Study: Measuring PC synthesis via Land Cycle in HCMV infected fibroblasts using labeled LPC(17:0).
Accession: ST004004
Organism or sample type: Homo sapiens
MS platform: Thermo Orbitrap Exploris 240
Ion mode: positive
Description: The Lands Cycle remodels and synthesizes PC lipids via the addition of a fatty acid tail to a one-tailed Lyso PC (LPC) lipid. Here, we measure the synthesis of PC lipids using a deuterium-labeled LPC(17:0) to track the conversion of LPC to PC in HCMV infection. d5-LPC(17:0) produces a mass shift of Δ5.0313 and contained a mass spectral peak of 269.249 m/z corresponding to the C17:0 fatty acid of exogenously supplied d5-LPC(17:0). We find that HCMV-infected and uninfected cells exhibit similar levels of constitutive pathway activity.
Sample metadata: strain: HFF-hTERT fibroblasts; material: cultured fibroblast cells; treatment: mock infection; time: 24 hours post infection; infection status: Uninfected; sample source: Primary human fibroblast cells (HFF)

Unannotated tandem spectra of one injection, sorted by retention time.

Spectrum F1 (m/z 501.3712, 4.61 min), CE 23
104.107 0.529, 117.867 0.053, 164.008 0.088, 164.932 0.072, 184.073 0.650, 257.004 0.051, 447.418 0.063, 459.248 0.347, 483.356 0.109, 501.366 1.000

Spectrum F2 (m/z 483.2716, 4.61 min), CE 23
128.092 0.483, 133.086 1.000, 275.178 0.528, 303.187 0.683, 307.196 0.455, 308.873 0.514, 329.003 0.420, 337.129 0.468, 405.865 0.477, 476.055 0.539

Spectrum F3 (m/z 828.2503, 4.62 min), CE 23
149.023 0.047, 193.050 0.088, 235.096 0.058, 811.223 1.000, 812.225 0.047

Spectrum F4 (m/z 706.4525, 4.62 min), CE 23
79.954 0.323, 184.074 1.000, 202.089 0.606, 230.817 0.348, 259.169 0.809, 272.883 0.377, 328.964 0.370, 379.012 0.382, 653.139 0.388, 661.263 0.802

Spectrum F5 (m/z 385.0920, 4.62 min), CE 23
54.076 0.015, 67.954 0.015, 202.066 0.024, 307.051 0.013, 341.065 0.014, 359.077 0.028, 385.092 1.000

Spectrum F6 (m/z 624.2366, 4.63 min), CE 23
184.073 1.000, 185.077 0.102, 199.187 0.051, 283.018 0.076, 342.307 0.067, 443.253 0.100, 444.257 0.150, 510.887 0.062, 581.952 0.062

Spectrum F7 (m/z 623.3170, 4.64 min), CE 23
184.073 0.365, 185.077 0.057, 203.053 0.016, 245.087 0.016, 265.007 0.023, 283.019 0.086, 341.306 0.038, 381.298 0.015, 443.253 0.205, 605.306 0.023, 623.316 1.000

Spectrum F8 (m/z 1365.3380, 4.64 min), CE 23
193.049 0.196, 194.053 0.063, 385.092 0.062, 386.096 0.067, 577.135 0.047, 578.139 0.043, 579.138 0.067, 770.180 0.052, 771.183 0.083, 772.186 0.057, 1347.315 0.098, 1348.313 1.000, 1349.320 0.051

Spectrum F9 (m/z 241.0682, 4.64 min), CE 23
115.115 0.707, 241.068 1.000

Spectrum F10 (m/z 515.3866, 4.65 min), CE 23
184.073 1.000, 515.386 0.172

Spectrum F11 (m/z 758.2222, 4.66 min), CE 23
149.045 0.090, 167.056 0.093, 214.111 0.042, 221.085 0.164, 225.043 0.125, 239.095 0.195, 281.051 0.354, 295.104 0.110, 299.062 1.000, 341.019 0.173, 355.070 0.412, 359.028 0.393, 398.672 0.044, 415.036 0.413, 429.089 0.658, 503.106 0.518, 758.226 0.068

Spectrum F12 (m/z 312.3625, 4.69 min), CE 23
52.906 0.014, 54.891 0.013, 69.907 0.013, 81.084 0.013, 91.054 0.013, 170.870 0.013, 312.362 1.000

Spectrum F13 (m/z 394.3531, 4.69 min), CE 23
68.011 0.491, 133.895 0.516, 159.986 0.489, 209.117 0.589, 261.186 0.616, 273.831 0.518, 274.326 0.471, 389.137 0.513, 394.349 1.000

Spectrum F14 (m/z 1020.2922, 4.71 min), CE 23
193.050 0.109, 385.091 0.095, 427.139 0.079, 1003.265 1.000, 1004.266 0.086

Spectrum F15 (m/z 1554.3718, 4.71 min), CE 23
193.049 0.189, 385.092 0.224, 386.096 0.041, 577.133 0.199, 578.137 0.080, 769.177 0.105, 770.181 0.066, 961.216 0.088, 962.224 0.128, 1537.344 0.078, 1538.348 1.000, 1539.352 0.044

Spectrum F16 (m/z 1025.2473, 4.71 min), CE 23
133.085 0.006, 163.814 0.007, 182.060 0.009, 224.836 0.006, 234.857 0.006, 258.791 0.007, 270.890 0.007, 349.857 0.007, 576.045 0.007, 715.044 0.007, 1025.247 1.000

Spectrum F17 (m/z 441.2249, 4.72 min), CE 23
86.096 0.024, 155.120 0.020, 159.204 0.018, 202.065 0.038, 301.795 0.023, 308.976 0.021, 441.225 1.000

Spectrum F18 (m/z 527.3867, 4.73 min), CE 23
104.107 0.316, 133.086 0.046, 184.073 1.000, 327.201 0.059, 328.205 0.044, 484.252 0.146, 509.373 0.085, 527.386 0.761

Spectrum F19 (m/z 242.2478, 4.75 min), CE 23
242.248 1.000

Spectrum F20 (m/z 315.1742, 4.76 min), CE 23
77.994 0.819, 92.953 0.770, 96.088 0.880, 147.075 1.000, 152.159 0.807, 229.047 0.746, 248.745 0.844

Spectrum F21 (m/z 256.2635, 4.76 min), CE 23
256.263 1.000

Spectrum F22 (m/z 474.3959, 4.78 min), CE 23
80.912 0.022, 108.101 0.018, 125.136 0.017, 311.294 0.426, 312.296 0.045, 313.880 0.019, 363.171 0.078, 401.371 0.018, 407.402 0.020, 409.104 0.021, 412.151 0.019, 419.233 0.028, 423.451 0.021, 427.350 0.019, 451.456 0.017, 470.219 0.022, 474.395 1.000

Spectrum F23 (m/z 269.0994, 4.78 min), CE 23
269.099 1.000, 269.189 0.011, 269.226 0.009

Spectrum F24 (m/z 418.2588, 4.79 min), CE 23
67.017 0.805, 88.978 0.803, 119.940 0.814, 131.096 0.884, 147.095 1.000, 164.110 0.776, 202.177 0.954, 262.709 0.863, 291.059 0.848, 400.688 0.879, 409.427 0.783

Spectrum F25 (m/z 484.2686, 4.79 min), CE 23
57.025 0.135, 62.905 0.155, 87.893 0.141, 467.356 0.213, 484.276 1.000

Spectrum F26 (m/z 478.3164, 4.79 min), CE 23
103.930 0.649, 163.128 0.639, 168.981 0.788, 175.999 0.781, 192.203 0.690, 257.010 0.739, 332.321 1.000, 402.935 0.714

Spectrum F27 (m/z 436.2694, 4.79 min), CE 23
61.087 0.951, 134.052 1.000, 141.835 0.965

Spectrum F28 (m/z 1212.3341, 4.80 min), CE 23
149.023 0.043, 193.050 0.110, 385.092 0.083, 427.139 0.069, 577.136 0.049, 619.182 0.085, 1195.306 1.000, 1196.313 0.086

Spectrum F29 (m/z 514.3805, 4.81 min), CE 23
104.107 0.576, 184.073 1.000, 496.370 0.060, 497.376 0.151, 514.380 0.523

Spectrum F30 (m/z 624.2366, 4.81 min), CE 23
121.973 0.075, 130.902 0.076, 184.073 1.000, 185.077 0.077, 239.094 0.129, 263.998 0.079, 295.104 0.074, 369.121 0.138, 438.674 0.094, 439.342 0.100, 444.257 0.119

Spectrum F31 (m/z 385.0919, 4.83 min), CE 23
190.060 0.017, 197.086 0.016, 206.927 0.017, 212.257 0.016, 320.150 0.019, 366.885 0.017, 385.092 1.000

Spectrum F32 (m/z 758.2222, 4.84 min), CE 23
106.006 0.043, 123.955 0.043, 149.045 0.102, 167.056 0.072, 184.073 0.067, 221.085 0.123, 225.044 0.126, 239.094 0.207, 281.051 0.360, 295.103 0.074, 299.062 1.000, 334.278 0.042, 341.018 0.136, 347.153 0.045, 355.070 0.466, 359.028 0.374, 415.036 0.483, 429.089 0.594, 457.100 0.041, 495.505 0.044, 503.107 0.518, 537.366 0.054, 612.834 0.044, 680.036 0.043, 758.221 0.064

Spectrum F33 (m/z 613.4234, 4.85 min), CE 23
184.073 1.000, 356.070 0.083, 357.066 0.132, 358.069 0.073, 613.423 0.590

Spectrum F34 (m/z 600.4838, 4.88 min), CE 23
104.107 0.050, 105.110 0.011, 177.113 0.014, 184.073 0.130, 215.128 0.189, 311.295 0.249, 415.252 0.011, 419.695 0.011, 532.337 0.011, 554.336 0.011, 600.483 1.000

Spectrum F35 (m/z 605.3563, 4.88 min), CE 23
88.978 0.060, 103.061 0.065, 104.107 0.215, 133.027 0.057, 136.837 0.083, 184.073 0.065, 239.252 0.059, 456.249 0.083, 478.294 0.193, 494.916 0.062, 509.006 0.058, 537.368 1.000, 555.056 0.059

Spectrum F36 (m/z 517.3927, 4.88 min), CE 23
58.908 0.063, 104.107 1.000, 105.110 0.332, 106.111 0.110, 184.073 0.685, 185.077 0.311, 186.078 0.338, 187.082 0.128, 377.305 0.371, 500.384 0.455, 517.393 0.082

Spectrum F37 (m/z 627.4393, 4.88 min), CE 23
184.073 1.000, 627.438 0.550

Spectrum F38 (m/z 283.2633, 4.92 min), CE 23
280.931 0.061, 283.263 1.000

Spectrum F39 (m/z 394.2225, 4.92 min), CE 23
236.098 0.713, 276.732 0.798, 319.252 1.000, 376.912 0.926

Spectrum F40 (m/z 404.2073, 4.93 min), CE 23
68.011 0.230, 88.978 0.259, 100.039 0.230, 176.937 0.224, 197.894 0.236, 200.819 0.234, 202.066 0.316, 283.263 1.000
